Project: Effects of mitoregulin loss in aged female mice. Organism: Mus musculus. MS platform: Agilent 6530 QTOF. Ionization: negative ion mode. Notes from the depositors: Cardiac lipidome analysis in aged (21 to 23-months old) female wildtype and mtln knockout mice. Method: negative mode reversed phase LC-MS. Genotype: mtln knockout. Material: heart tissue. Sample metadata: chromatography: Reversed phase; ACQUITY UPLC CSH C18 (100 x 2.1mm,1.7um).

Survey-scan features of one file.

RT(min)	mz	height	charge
6.85	782.6	4.0e3	1
6.85	909.5	3.5e3	1
6.85	954.7	2.2e3	1
6.85	1191.8	1.0e3	1
6.87	770.5	5.3e5	1
6.87	876.6	1.3e5	1
6.87	738.5	2.6e4	1
6.87	778.5	3.3e3	1
6.87	716.5	1.1e3	1
6.88	744.5	2.9e4	1
6.88	786.5	8.7e3	1
6.88	788.5	7.9e3	1
6.88	812.5	4.2e3	1
6.88	720.5	3.4e3	1
6.88	800.5	2.4e3	-
6.88	950.6	2.1e3	1
6.88	712.5	1.2e3	1
6.88	867.6	7.4e2	1
6.88	559.5	5.9e2	-
6.89	844.5	1.1e4	1
6.89	659.5	5.4e3	1
6.89	838.5	3.6e3	1
6.89	750.5	2.6e3	1
6.89	804.6	1.9e3	1
6.89	814.5	1.8e3	1
6.89	806.5	1.3e3	1
6.89	799.5	1.2e3	-
6.89	124.0	9.2e2	-
6.89	932.5	7.8e2	1
6.89	958.5	5.9e2	-
6.90	126.9	3.8e3	-
6.90	801.6	2.2e3	-
6.90	980.7	1.7e3	1
6.90	670.5	8.1e2	-
6.90	890.6	7.8e2	1
6.91	834.5	1.7e5	1
6.91	732.5	1.0e4	1
6.91	759.5	6.8e3	1
6.91	790.5	5.8e3	1
6.91	1001.7	5.3e2	1
6.93	621.3	4.9e3	1
6.93	623.3	2.9e3	1
6.93	648.3	1.1e3	-
6.93	149.0	6.6e2	-
6.93	810.6	6.2e2	1
6.94	776.5	6.2e3	1
6.95	585.3	6.1e5	1
6.95	159.1	6.9e2	-
6.96	1632.1	7.5e2	1
6.98	826.6	4.1e5	1
6.98	1608.1	4.8e3	1
6.98	902.6	1.3e3	1
7.00	1667.1	5.9e2	1
7.01	885.6	1.1e5	1
7.01	1544.1	1.8e4	1
7.02	762.5	7.6e5	1
7.02	1526.0	1.9e4	1
7.02	821.5	7.7e3	1
7.02	1649.1	7.5e2	1
7.02	1568.1	5.9e2	1
7.03	1634.1	1.4e3	1
7.03	818.5	1.3e3	1
7.04	1570.1	4.9e3	1
7.04	911.6	1.3e3	1
7.06	721.5	2.5e3	-
7.06	758.5	7.4e2	-
7.07	852.6	1.1e5	1
7.07	1552.0	5.5e3	1
7.07	720.5	2.2e3	-
7.08	1511.0	7.8e2	1
7.09	1596.1	2.2e3	1
7.09	1520.1	1.3e3	1
7.10	788.5	5.1e5	1
7.10	1578.1	8.6e3	1
7.10	1611.1	9.6e2	-
7.12	1546.1	7.3e3	1
7.12	861.6	6.5e3	-
7.12	1537.0	3.0e3	1
7.12	1496.0	9.1e2	1
7.12	772.5	9.1e2	-
7.13	747.5	2.9e5	1
7.13	834.6	1.1e5	1
7.13	1592.1	2.0e3	1
7.14	802.6	3.0e5	1
7.14	1560.1	2.4e3	1
7.14	1505.1	1.2e3	1
7.14	580.5	6.5e2	-
7.16	810.5	2.8e3	1
7.19	761.6	1.5e3	-
7.19	1586.1	8.4e2	1
7.20	864.6	2.3e4	1
7.21	860.6	1.0e4	-
7.21	722.5	1.9e3	1
7.22	828.6	1.2e5	1
7.22	814.5	2.6e3	1
7.22	1612.1	5.8e2	1
7.23	738.5	4.8e4	1
7.23	797.5	3.7e3	1
7.23	998.7	1.8e3	1
7.26	890.6	7.9e2	1
7.27	836.6	3.2e4	1
7.27	839.6	7.6e2	-
7.28	553.5	2.0e3	1
7.29	786.5	1.3e3	1
7.32	764.5	7.7e4	1
7.33	797.6	5.5e4	1
7.33	852.6	2.4e4	-
7.33	862.6	3.9e3	1
7.34	854.6	3.9e3	-
7.34	796.6	2.0e3	-
7.35	887.6	3.1e3	1
7.36	810.6	1.7e4	1
7.36	791.5	3.1e3	-
7.38	714.5	2.1e4	1
7.38	1512.1	2.1e3	1
7.38	1530.1	9.4e2	1
7.38	1554.1	8.8e2	1
7.39	1462.0	1.4e3	1
7.40	746.5	8.2e5	1
7.40	1494.0	3.1e4	1
7.40	1538.1	1.2e3	1
7.42	1542.1	5.9e2	1
7.43	840.6	8.8e3	1
7.43	1524.0	1.6e3	1
7.45	776.5	3.3e4	1
7.45	1488.0	8.2e2	1
7.46	1520.0	6.7e3	1
7.47	740.5	1.9e4	1
7.48	772.5	4.1e5	1
7.48	866.6	1.3e3	1
7.48	1515.1	8.8e2	1
7.49	1546.1	5.3e3	1
7.51	126.9	8.2e2	-
7.51	1207.8	7.5e2	1
7.52	786.6	6.7e3	1
7.52	812.6	3.4e3	1
7.53	1175.8	4.7e3	1
7.53	761.5	3.0e3	-
7.53	719.3	9.2e2	1
7.53	491.4	7.4e2	1
7.54	838.6	4.8e3	1
7.54	816.6	4.0e3	1
7.54	848.6	1.6e3	1
7.54	443.2	5.5e2	-
7.57	1606.1	1.4e3	1
7.58	946.6	8.1e2	1
7.59	764.5	1.6e4	1
7.60	799.5	1.4e3	1
7.60	709.6	1.4e3	1
7.61	878.6	1.1e6	1
7.61	798.5	1.7e3	-
7.62	952.6	1.0e3	1
7.62	868.6	6.1e2	1
7.65	1609.2	1.5e3	1
7.66	722.5	8.8e4	1
7.66	775.6	2.0e4	1
7.66	1556.1	1.6e3	1
7.67	1612.2	5.2e3	1
7.67	904.6	1.7e3	1
7.70	778.6	1.6e5	1
7.70	752.5	3.1e3	1
7.70	1582.1	1.4e3	1
7.70	1512.1	7.8e2	1
7.71	748.5	1.1e5	1
7.71	767.5	7.6e2	1
7.71	814.6	5.9e2	1
7.72	1482.1	6.0e2	1
7.74	1638.2	2.4e3	1
7.74	1538.1	1.5e3	1
7.74	1508.1	7.1e2	1
7.77	872.6	7.2e2	1
7.78	804.6	3.9e5	1
7.78	774.5	2.4e4	-
7.78	801.6	8.1e3	1
7.78	1564.2	4.5e3	1
7.79	698.5	2.2e4	1
7.79	818.6	1.9e3	1
7.80	751.5	2.1e3	-
7.80	728.5	9.3e2	1
7.81	760.5	2.1e4	1
7.81	1614.2	4.7e3	1
7.83	922.6	6.7e2	1
7.84	1688.2	5.9e2	1
7.85	854.6	5.7e5	1
7.85	1664.2	8.1e3	1
7.86	1550.1	1.6e3	1
7.86	1690.2	8.8e2	1
7.86	625.4	7.0e2	1
7.87	443.2	2.1e3	1
7.88	1600.1	2.7e4	1
7.91	880.6	3.2e4	1
7.91	582.5	4.2e3	1
7.91	1626.1	3.1e3	1
7.92	790.5	1.4e6	1
7.92	1582.1	8.5e4	1
7.92	1624.1	6.4e2	1
7.94	725.5	1.3e3	-
7.94	1608.1	5.6e2	1
7.96	816.6	3.8e3	1
7.97	775.5	1.1e4	1
